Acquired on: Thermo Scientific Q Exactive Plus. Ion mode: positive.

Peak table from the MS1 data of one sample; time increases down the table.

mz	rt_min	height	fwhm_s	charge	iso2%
528.313	11.13	3.5e6	4	3	-
371.258	11.13	3.4e6	4	1	45
599.577	11.13	2.5e6	4	-	-
592.767	11.13	2.4e6	3	-	-
603.383	11.13	2.4e6	4	-	-
783.452	11.13	2.4e6	4	2	-
599.777	11.13	2.3e6	3	-	-
589.562	11.13	2.3e6	4	-	-
522.637	11.13	2.2e6	4	3	-
290.269	11.13	2.2e6	4	-	-
585.955	11.13	2.1e6	3	-	-
588.168	11.13	2.0e6	5	-	-
596.372	11.13	1.8e6	3	1	-
592.967	11.13	1.7e6	3	-	-
592.565	11.13	1.6e6	3	1	61
584.762	11.13	1.6e6	4	-	-
516.962	11.13	1.5e6	3	3	-
577.752	11.13	1.3e6	4	-	-
599.375	11.13	1.3e6	3	-	-
511.285	11.13	1.2e6	5	3	-
746.415	11.13	1.2e6	5	2	-
571.141	11.13	1.1e6	3	-	-
589.762	11.13	1.1e6	3	-	-
774.940	11.13	1.0e6	4	-	-
577.952	11.13	9.4e5	6	-	-
353.247	11.13	9.3e5	4	-	-
571.345	11.13	8.9e5	6	-	-
594.311	11.13	8.5e5	3	-	-
550.588	11.13	7.5e5	4	-	-
600.180	11.13	7.3e5	4	-	-
573.352	11.13	7.2e5	3	-	-
562.835	11.13	6.3e5	3	-	-
550.337	11.13	6.3e5	4	-	-
640.390	11.13	6.2e5	3	-	-
611.787	11.14	4.0e6	3	-	-
611.988	11.14	3.4e6	3	-	-
611.587	11.14	2.9e6	3	-	-
612.189	11.14	2.2e6	3	-	-
608.382	11.14	1.7e6	3	-	-
604.976	11.14	1.5e6	2	-	-
580.113	11.14	1.5e6	4	-	-
596.772	11.14	1.4e6	5	-	-
594.961	11.14	1.3e6	3	-	-
597.964	11.14	1.2e6	2	1	-
587.967	11.14	1.2e6	6	-	-
601.571	11.14	1.2e6	3	1	104
608.180	11.14	1.2e6	2	-	-
601.371	11.14	1.2e6	3	-	-
605.177	11.14	1.1e6	3	-	-
601.772	11.14	1.1e6	3	-	-
605.577	11.14	1.0e6	4	-	-
561.345	11.14	9.2e5	5	-	-
581.358	11.14	7.9e5	5	-	-
574.345	11.14	7.7e5	5	-	-
604.775	11.14	7.5e5	4	-	-
586.557	11.14	7.3e5	6	-	-
595.163	11.14	6.9e5	5	-	-
467.258	11.14	5.6e5	7	-	-
602.172	11.14	5.4e5	4	-	-
575.606	11.14	5.4e5	3	-	-
484.287	11.15	1.7e6	4	3	-
596.972	11.15	1.6e6	4	-	-
620.994	11.15	1.5e6	3	-	-
531.637	11.15	1.5e6	4	3	-
537.313	11.15	1.4e6	4	3	-
617.388	11.15	1.2e6	2	-	-
617.187	11.15	1.2e6	4	-	-
805.465	11.15	9.9e5	4	2	-
603.766	11.15	9.8e5	2	-	-
610.376	11.15	9.0e5	3	-	-
478.611	11.15	7.9e5	5	3	-
472.936	11.15	7.8e5	4	3	-
616.986	11.15	7.8e5	3	-	-
606.769	11.15	7.2e5	3	-	-
583.353	11.15	6.1e5	6	-	-
489.267	11.15	5.6e5	4	-	-
617.588	11.15	5.5e5	3	-	-
561.595	11.15	5.2e5	4	-	-
542.988	11.17	4.2e6	4	3	-
620.592	11.17	3.3e6	3	-	-
620.793	11.17	2.5e6	4	-	-
898.570	11.17	2.3e6	4	1	-
620.391	11.17	1.9e6	4	-	-
605.778	11.17	1.4e6	4	-	-
591.119	11.17	1.4e6	3	-	-
590.869	11.17	1.3e6	3	2	-
525.961	11.17	1.2e6	3	3	-
613.782	11.17	1.1e6	3	-	-
605.979	11.17	1.0e6	3	-	-
607.171	11.17	1.0e6	3	-	-
527.504	11.17	9.3e5	3	-	-
606.971	11.17	8.8e5	3	1	-
520.166	11.17	8.6e5	3	-	-
606.179	11.17	7.5e5	3	-	-
613.580	11.17	6.9e5	3	-	-
592.157	11.17	6.0e5	3	-	-
518.297	11.17	5.9e5	4	-	-
610.175	11.17	5.8e5	3	-	-
595.763	11.17	5.3e5	3	-	-
629.398	11.18	2.3e6	3	-	-
